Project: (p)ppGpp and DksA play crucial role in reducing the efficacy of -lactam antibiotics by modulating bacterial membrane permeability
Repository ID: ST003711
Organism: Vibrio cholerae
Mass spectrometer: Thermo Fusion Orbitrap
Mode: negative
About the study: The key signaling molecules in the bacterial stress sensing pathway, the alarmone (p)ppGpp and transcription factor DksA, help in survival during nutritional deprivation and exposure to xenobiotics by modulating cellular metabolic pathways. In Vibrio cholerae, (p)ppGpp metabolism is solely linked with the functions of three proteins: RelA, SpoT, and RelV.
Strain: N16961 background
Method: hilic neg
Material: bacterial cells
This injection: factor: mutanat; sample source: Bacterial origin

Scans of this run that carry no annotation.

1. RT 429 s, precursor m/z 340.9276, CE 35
Abundant (> 20 %):
59.0135 142.9748
Less abundant (5–20 %):
144.9730 156.9904
Low abundance (≤ 5 %):
60.9927 100.9642 114.9796 141.0164 158.9884

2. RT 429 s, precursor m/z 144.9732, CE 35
Abundant (> 20 %):
59.0135
Low abundance (≤ 5 %):
60.0167 61.0176

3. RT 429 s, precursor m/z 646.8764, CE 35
Abundant (> 20 %):
59.0135 156.9904
Less abundant (5–20 %):
254.9675 352.9449

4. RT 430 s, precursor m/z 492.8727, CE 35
Abundant (> 20 %):
59.0135 142.9748 156.9906
Less abundant (5–20 %):
141.0164 158.9884 294.9027 296.9010 350.8694
Low abundance (≤ 5 %):
74.0636 97.1138 157.9936 252.8930 365.8006

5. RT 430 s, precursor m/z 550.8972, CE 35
Abundant (> 20 %):
59.0135 156.9904
Less abundant (5–20 %):
158.9886
Low abundance (≤ 5 %):
157.9938 254.9677 310.9338

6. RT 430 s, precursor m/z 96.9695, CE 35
Abundant (> 20 %):
78.9587
Less abundant (5–20 %):
96.9691
Low abundance (≤ 5 %):
50.4110 52.8493 93.5256 94.5834

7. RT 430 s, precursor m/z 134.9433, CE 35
Abundant (> 20 %):
59.0135
Less abundant (5–20 %):
51.0043 72.9020 77.1087

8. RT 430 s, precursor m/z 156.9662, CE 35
Abundant (> 20 %):
59.0136

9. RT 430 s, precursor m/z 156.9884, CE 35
Abundant (> 20 %):
59.0135

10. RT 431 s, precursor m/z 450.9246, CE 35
Abundant (> 20 %):
59.0135 156.9904

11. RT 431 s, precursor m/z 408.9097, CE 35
Abundant (> 20 %):
59.0135 156.9904
Less abundant (5–20 %):
127.0008 141.0161
Low abundance (≤ 5 %):
52.0473 54.9444 79.9002 93.9947 112.9853 154.9446 202.2207 215.2243 244.2951 400.0874

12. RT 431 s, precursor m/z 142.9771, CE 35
Abundant (> 20 %):
59.0135
Less abundant (5–20 %):
60.0168 61.0177
